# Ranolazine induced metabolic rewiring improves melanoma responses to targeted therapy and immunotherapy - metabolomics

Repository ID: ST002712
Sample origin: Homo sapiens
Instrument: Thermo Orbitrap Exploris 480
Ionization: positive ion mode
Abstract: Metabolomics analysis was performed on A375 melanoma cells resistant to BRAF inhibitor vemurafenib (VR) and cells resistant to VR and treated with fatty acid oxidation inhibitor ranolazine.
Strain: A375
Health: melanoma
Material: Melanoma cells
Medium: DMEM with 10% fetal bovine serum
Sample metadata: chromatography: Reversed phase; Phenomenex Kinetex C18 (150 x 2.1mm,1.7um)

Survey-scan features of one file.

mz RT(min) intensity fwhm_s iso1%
145.990 0.80 7.2e4 4 -
285.917 0.80 5.5e4 8 -
171.101 0.81 4.6e4 2 -
234.957 0.81 3.3e5 5 -
105.520 0.81 1.6e5 8 -
195.968 0.81 1.4e5 7 -
97.534 0.81 1.1e5 4 -
168.983 0.81 1.0e5 6 -
384.967 0.81 8.3e4 4 -
169.006 0.81 8.0e4 4 -
126.987 0.81 7.6e4 5 -
203.007 0.81 6.2e4 8 -
234.430 0.81 4.4e4 3 -
428.037 0.82 3.0e5 9 -
362.985 0.82 2.9e5 4 -
322.993 0.82 2.7e5 8 -
630.071 0.82 2.2e5 2 21
211.941 0.82 1.5e5 6 -
652.053 0.82 9.2e4 2 -
450.019 0.82 9.2e4 7 -
227.411 0.82 6.9e4 5 -
117.982 0.82 6.6e4 4 -
281.946 0.82 5.6e4 4 -
435.949 0.82 5.3e4 3 -
608.089 0.82 3.1e5 2 19
236.957 0.82 1.2e5 4 -
238.952 0.82 4.8e4 6 -
138.495 0.82 4.3e4 2 -
261.491 0.82 4.3e4 5 -
99.512 0.83 8.5e5 5 -
182.029 0.83 2.7e5 6 -
74.096 0.83 2.5e5 4 -
110.522 0.83 1.1e5 4 -
89.008 0.83 1.0e5 4 -
174.957 0.83 9.2e4 8 -
111.522 0.83 7.3e4 4 -
106.520 0.83 6.2e4 3 -
101.509 0.83 5.0e4 41 -
90.507 0.83 3.7e5 19 -
104.071 0.83 7.6e4 75 -
119.001 0.83 5.5e4 8 -
76.076 0.83 5.1e4 4 -
140.996 0.83 4.5e4 7 -
224.948 0.84 1.1e5 5 -
365.194 0.84 1.1e5 29 -
98.014 0.84 7.5e4 4 -
217.191 0.84 7.1e4 6 -
113.017 0.84 5.2e4 18 -
222.113 0.84 4.8e4 15 -
238.928 0.84 4.8e4 26 -
189.980 0.84 4.8e4 52 -
171.101 0.84 5.7e4 2 -
435.295 0.84 5.0e4 62 -
224.128 0.84 4.7e4 15 -
307.083 0.85 5.6e4 3 -
142.966 0.85 4.5e4 13 -
172.977 0.86 8.1e5 13 5
166.053 0.86 1.9e5 3 -
90.028 0.86 4.3e4 7 -
137.988 0.86 4.3e4 25 -
137.046 0.86 5.3e5 3 -
159.028 0.86 1.7e5 3 -
147.113 0.86 5.0e4 10 -
239.201 0.87 5.7e4 70 -
157.085 0.87 5.6e4 5 -
403.249 0.87 5.6e4 8 -
99.014 0.88 2.5e5 11 -
186.993 0.88 7.6e4 16 -
190.988 0.88 5.9e4 10 -
100.014 0.89 5.1e4 54 -
86.097 0.89 9.1e5 12 5
113.528 0.89 7.8e4 29 -
99.512 0.89 6.9e5 3 -
227.410 0.89 8.8e4 12 -
171.101 0.89 5.7e4 3 -
214.004 0.89 4.7e4 13 -
194.115 0.90 3.2e5 7 -
153.041 0.90 4.5e4 4 -
110.522 0.90 1.0e5 1 -
119.528 0.90 5.0e4 18 -
100.011 0.91 6.9e4 65 -
168.013 0.91 1.2e5 12 -
183.084 0.92 7.8e4 7 -
99.012 0.92 7.9e4 7 -
170.982 0.92 5.5e4 11 -
111.044 0.92 4.6e4 27 -
332.288 0.93 7.3e4 40 -
157.086 0.93 5.8e4 12 -
113.030 0.93 4.5e4 6 -
194.115 0.94 3.4e5 6 -
165.055 0.94 1.5e5 7 -
182.081 0.94 8.2e5 7 -
268.104 0.94 3.0e5 6 14
313.274 0.94 1.2e5 68 -
322.077 0.95 2.4e5 9 13
126.972 0.95 9.4e4 50 -
159.102 0.95 4.7e4 15 -
185.117 0.95 4.5e4 10 -
295.227 0.95 4.4e4 44 -
165.983 0.95 6.3e4 47 -
235.206 0.95 4.6e4 4 -
88.023 0.95 4.4e4 3 -
96.553 0.97 6.7e4 48 -
111.522 0.97 5.0e4 7 -
403.219 0.97 4.5e4 15 -
99.512 0.98 6.7e5 7 -
405.009 0.98 8.0e4 20 -
196.008 0.98 4.4e4 10 -
183.988 0.98 4.3e4 2 -
299.258 0.99 1.1e5 79 -
171.102 0.99 5.9e4 6 -
209.154 0.99 4.4e4 28 -
331.284 0.99 3.0e5 67 -
110.522 0.99 1.4e5 2 -
284.099 0.99 5.7e4 4 -
269.088 1.01 9.7e4 4 -
88.023 1.01 5.4e4 7 -
291.070 1.01 5.1e4 4 -
171.101 1.02 5.8e4 2 -
110.522 1.03 1.3e5 3 -
183.988 1.03 4.9e4 2 -
111.521 1.03 4.9e4 12 -
99.044 1.04 1.0e5 58 -
153.998 1.05 8.5e4 14 -
194.115 1.05 3.6e5 7 -
182.985 1.06 7.9e5 17 -
110.522 1.06 1.4e5 1 -
132.004 1.06 8.3e4 49 -
85.065 1.06 6.0e4 10 -
83.517 1.06 4.2e4 6 -
83.039 1.07 4.5e4 22 -
171.076 1.07 9.2e4 81 -
156.066 1.07 4.3e4 66 -
189.123 1.07 4.2e4 6 -
171.101 1.09 4.8e4 2 -
99.512 1.09 6.6e5 3 -
102.536 1.10 5.5e4 16 -
162.058 1.10 8.9e4 11 -
94.045 1.11 2.6e5 63 -
110.542 1.11 1.4e5 49 -
157.086 1.11 7.4e4 5 -
90.009 1.11 3.0e5 63 -
99.512 1.12 5.6e5 2 -
171.102 1.12 5.4e4 2 -
111.039 1.12 6.4e4 25 -
271.227 1.13 1.6e5 80 -
90.507 1.13 3.0e5 29 -
129.018 1.14 4.4e4 43 -
110.522 1.14 1.4e5 3 -
221.154 1.14 5.9e4 69 -
171.101 1.14 5.6e4 1 -
102.034 1.15 6.4e5 63 -
129.066 1.15 9.8e4 73 -
111.522 1.15 5.2e4 8 -
171.101 1.16 5.2e4 4 -
267.268 1.16 7.6e4 64 -
99.512 1.16 6.1e5 4 -
227.408 1.17 8.8e4 7 -
403.215 1.17 6.4e4 75 -
116.524 1.17 5.2e4 26 -
154.967 1.18 8.2e4 52 -
88.023 1.18 5.3e4 1 -
91.028 1.18 1.6e5 53 -
92.522 1.19 5.8e4 35 -
157.122 1.19 8.4e4 70 -
157.086 1.20 5.2e4 4 -
157.097 1.20 1.7e5 78 -
171.101 1.20 5.6e4 3 -
183.988 1.20 5.1e4 5 -
121.966 1.20 4.6e4 34 -
131.082 1.21 8.0e4 52 -
139.003 1.21 6.0e4 70 -
91.006 1.21 4.2e4 8 -
341.305 1.21 4.6e4 59 -
131.974 1.22 1.4e5 73 -
145.035 1.22 1.3e5 54 -
185.117 1.22 4.5e4 14 -
102.553 1.24 6.4e4 39 -
157.086 1.24 5.4e4 2 -
88.023 1.24 4.4e4 4 -
118.050 1.25 5.3e4 68 -
119.528 1.25 4.3e4 26 -
99.512 1.25 6.2e5 2 -
127.075 1.25 1.0e5 78 -
157.086 1.25 5.3e4 1 -
111.521 1.25 4.7e4 5 -
171.102 1.26 6.7e4 3 -
117.960 1.26 4.3e4 15 -
99.531 1.26 2.3e5 56 -
110.522 1.26 1.3e5 6 -
227.408 1.26 8.8e4 14 -
157.086 1.27 5.7e4 2 -
98.015 1.27 4.7e4 19 -
159.121 1.28 7.6e4 37 -
117.055 1.28 5.2e4 56 -
183.988 1.28 4.8e4 3 -
88.023 1.28 4.7e4 4 -
185.117 1.28 4.4e4 4 -
123.044 1.28 4.5e4 24 -
99.512 1.29 6.3e5 2 -
111.522 1.29 4.7e4 6 -
149.988 1.29 4.6e4 9 -
113.030 1.30 5.1e4 33 -
74.531 1.30 4.9e4 52 -
187.096 1.30 5.1e4 63 -
171.102 1.30 5.5e4 4 -
183.988 1.31 5.2e4 3 -
82.022 1.31 1.1e5 43 -
167.999 1.31 6.3e4 51 -
298.082 1.32 2.0e5 48 -
160.116 1.33 1.4e5 79 -
359.316 1.34 1.4e5 60 30
93.034 1.34 7.5e4 53 -
183.988 1.34 4.7e4 6 -
157.086 1.34 6.2e4 5 -
120.089 1.35 8.5e4 56 -
403.219 1.35 5.2e4 12 -
171.102 1.35 5.3e4 2 -
299.062 1.36 2.1e5 48 -
224.063 1.37 5.8e4 29 -
300.061 1.37 4.5e4 21 -
371.101 1.38 6.3e4 50 -
157.086 1.38 5.4e4 3 -
88.023 1.38 5.2e4 2 -
129.055 1.38 4.7e4 48 -
144.102 1.38 2.0e5 79 -
171.101 1.39 5.8e4 4 -
298.086 1.39 5.5e4 32 -
119.086 1.39 8.0e5 68 -
87.081 1.39 2.8e5 48 -
87.044 1.39 6.2e4 55 -
268.264 1.39 5.2e4 72 -
121.065 1.40 6.6e5 57 -
101.096 1.40 1.3e5 53 -
103.039 1.40 7.0e4 52 -
70.013 1.40 7.2e5 52 -
99.512 1.40 6.5e5 5 -
90.007 1.40 9.8e4 61 -
139.982 1.40 8.5e4 31 -
183.988 1.40 6.8e4 6 -
269.284 1.40 5.0e4 52 -
88.023 1.41 5.0e4 2 -
82.537 1.41 7.2e5 57 -
75.055 1.41 1.1e5 63 -
445.120 1.41 8.8e4 60 -
71.029 1.41 6.7e4 22 -
250.612 1.41 5.0e4 42 -
242.211 1.41 4.8e4 63 -
406.241 1.41 4.4e4 65 -
120.081 1.42 3.4e5 24 -
113.060 1.42 1.0e5 68 -
403.250 1.42 6.8e4 56 -
289.966 1.43 5.0e4 9 -
79.018 1.43 5.4e5 52 -
104.542 1.43 2.4e5 55 -
299.079 1.43 1.3e5 46 -
122.068 1.43 6.3e4 58 -
84.960 1.43 4.4e4 27 -
150.014 1.43 7.9e4 56 -
239.237 1.43 5.9e4 53 -
88.023 1.43 5.4e4 2 -
223.064 1.44 3.0e5 50 -
83.038 1.44 9.4e4 32 -
207.985 1.44 9.4e4 37 -
227.409 1.44 9.1e4 10 -
73.065 1.44 8.6e4 52 -
209.092 1.44 5.8e4 10 -
143.070 1.45 6.2e4 71 -
199.997 1.45 4.4e4 15 -
83.536 1.45 9.9e4 52 -
135.081 1.45 9.3e4 59 -
156.110 1.45 4.3e4 68 -
99.512 1.46 6.7e5 4 -
405.238 1.46 2.7e5 82 -
155.082 1.46 6.8e4 75 -
100.039 1.46 6.7e4 56 -
157.086 1.46 6.3e4 2 -
171.993 1.46 1.4e5 46 -
84.028 1.46 5.5e4 18 -
74.032 1.46 4.8e4 35 -
87.092 1.47 1.4e5 65 -
95.044 1.47 5.3e4 6 -
185.117 1.47 5.0e4 4 -
159.969 1.48 2.8e5 55 -
173.030 1.48 6.3e4 46 -
188.000 1.48 4.4e4 58 -
190.993 1.48 4.3e4 32 -
227.201 1.48 7.4e4 66 -
87.004 1.48 2.2e5 53 -
97.514 1.49 2.6e5 64 -
171.102 1.49 6.5e4 5 -
283.263 1.49 3.6e5 79 -
83.086 1.49 7.1e4 56 -
117.066 1.50 6.6e4 76 -
126.055 1.50 4.9e4 68 -
111.521 1.50 4.5e4 4 -
143.997 1.51 7.6e4 57 -
99.512 1.51 6.2e5 3 -
194.115 1.51 4.0e5 7 -
125.986 1.51 3.9e5 58 -
151.035 1.51 1.2e5 57 -
227.410 1.51 7.0e4 2 -
171.101 1.51 5.6e4 4 -
456.168 1.51 5.1e4 25 -
102.013 1.51 4.7e4 48 -
97.991 1.51 4.6e4 52 -
128.019 1.51 4.6e4 28 -
185.116 1.51 4.5e4 3 -
90.028 1.52 7.1e4 4 -
183.988 1.52 5.4e4 2 -
157.086 1.52 5.2e4 2 -
199.029 1.52 5.2e4 48 -
120.024 1.52 1.2e5 51 -
251.201 1.52 4.2e4 62 -
112.528 1.52 4.0e5 64 -
241.216 1.53 8.8e4 73 -
159.006 1.53 6.3e4 40 -
282.910 1.53 4.4e4 17 -
176.013 1.53 1.5e5 47 -
265.253 1.53 7.5e4 67 -
88.023 1.53 5.1e4 1 -
110.522 1.54 1.4e5 7 -
285.298 1.54 7.6e4 77 -
172.018 1.54 6.5e4 45 -
145.050 1.55 3.4e5 59 -
206.131 1.55 8.0e4 76 -
139.963 1.55 6.5e4 56 -
183.988 1.55 5.3e4 2 -
185.117 1.55 4.5e4 4 -
83.517 1.55 4.4e4 9 -
167.977 1.55 4.3e4 22 -
115.087 1.55 3.6e5 78 -
130.008 1.55 2.3e5 51 -
145.097 1.55 1.2e5 77 -
606.920 1.55 9.5e4 28 -
101.060 1.55 9.4e4 62 -
129.102 1.55 7.2e4 73 -
143.040 1.56 2.2e5 52 -
132.121 1.56 7.6e4 63 -
73.532 1.56 3.4e5 53 -
301.474 1.56 8.1e4 26 -
101.509 1.56 4.7e4 15 -
99.014 1.57 3.0e5 53 -
99.034 1.57 5.8e4 40 -
88.023 1.57 4.4e4 3 -
99.512 1.57 6.2e5 2 -
130.967 1.57 1.2e5 43 -
148.019 1.57 1.0e5 44 -
171.102 1.57 7.5e4 2 -
173.117 1.58 1.7e5 78 -
83.039 1.58 5.0e4 18 -
237.221 1.59 7.5e4 72 -
148.977 1.59 6.7e4 40 -
198.001 1.59 6.6e4 39 -
171.102 1.59 5.6e4 4 -
110.522 1.60 1.2e5 5 -
194.115 1.60 3.6e5 4 -
255.232 1.61 2.5e5 77 -
85.029 1.61 4.6e4 56 -
88.023 1.61 4.5e4 4 -
103.050 1.61 5.7e4 63 -
170.985 1.61 5.4e4 32 -
536.166 1.61 4.2e4 12 -
99.512 1.62 6.2e5 2 -
111.044 1.62 4.9e4 15 -
186.131 1.62 4.9e4 50 -
77.999 1.63 2.5e5 55 -
162.998 1.63 9.9e4 34 -
99.512 1.63 6.5e5 1 -
159.102 1.63 5.7e4 31 -
281.051 1.65 9.4e4 48 -
110.522 1.65 1.1e5 2 -
156.966 1.66 7.1e4 42 -
236.939 1.66 5.2e4 40 -
185.117 1.66 4.2e4 3 -
99.512 1.67 6.4e5 3 -
173.128 1.67 1.2e5 73 -
171.101 1.68 5.4e4 2 -
403.219 1.68 4.9e4 24 -
182.962 1.68 4.5e4 58 -
110.522 1.68 1.0e5 1 -
183.988 1.68 4.7e4 2 -
69.070 1.69 7.5e4 24 -
185.154 1.69 6.6e4 59 -
107.020 1.69 4.9e4 49 -
115.039 1.70 8.8e4 59 -
225.185 1.70 5.3e4 70 -
176.972 1.70 1.3e5 43 -
114.972 1.70 6.3e4 46 -
308.091 1.70 4.3e4 5 -
76.039 1.70 6.2e5 69 -
200.972 1.71 1.1e5 59 -
102.128 1.71 1.1e5 8 -
200.996 1.71 4.3e4 21 -
194.118 1.71 2.7e5 2 -
143.034 1.71 8.5e4 63 -
186.956 1.72 4.3e5 31 -
171.102 1.72 5.9e4 4 -
113.030 1.72 4.8e4 6 -
210.113 1.72 9.0e4 2 -
